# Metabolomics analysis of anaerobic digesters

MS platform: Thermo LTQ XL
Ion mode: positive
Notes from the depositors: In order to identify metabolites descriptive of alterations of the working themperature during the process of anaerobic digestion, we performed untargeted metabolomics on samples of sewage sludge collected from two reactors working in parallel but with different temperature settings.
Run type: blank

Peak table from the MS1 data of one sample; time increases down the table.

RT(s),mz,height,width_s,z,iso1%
605,289.113,1.9e4,25,-,-
605,156.041,1.6e4,23,-,-
605,177.142,1.6e4,36,-,-
605,480.280,8.4e3,58,-,-
605,131.118,5.7e3,10,-,-
606,263.178,3.2e4,37,-,-
606,281.189,3.1e4,16,-,-
606,286.127,1.7e4,39,-,-
606,104.107,1.5e4,33,-,-
606,60.057,1.2e4,21,-,-
606,158.985,9.8e3,53,-,-
606,124.086,6.6e3,14,-,-
607,274.274,1.1e4,10,-,-
607,83.060,8.3e3,22,-,-
608,60.044,3.4e5,4,-,-
609,112.895,2.8e4,13,-,-
610,286.120,4.1e4,11,-,-
610,207.159,1.1e4,18,-,-
610,391.284,9.3e3,5,-,-
610,365.157,8.6e3,6,-,-
611,286.106,4.5e4,9,-,-
611,288.117,2.8e4,13,-,-
611,146.093,2.2e4,11,-,-
611,164.116,2.0e4,20,-,-
611,286.129,1.7e4,16,-,-
611,324.063,1.6e4,4,-,-
611,183.047,1.5e4,57,-,-
611,419.276,1.2e4,13,-,-
611,158.986,9.0e3,8,-,-
611,200.019,8.2e3,7,-,-
611,60.349,6.0e3,5,-,-
612,105.042,1.3e4,6,-,-
612,184.045,6.3e3,20,-,-
612,611.172,9.3e3,7,-,-
613,164.120,8.4e3,12,-,-
614,164.106,5.4e4,6,-,-
614,286.105,3.7e4,21,-,-
614,268.097,3.1e4,22,-,-
614,105.042,1.3e4,30,-,-
614,199.180,5.9e3,7,-,-
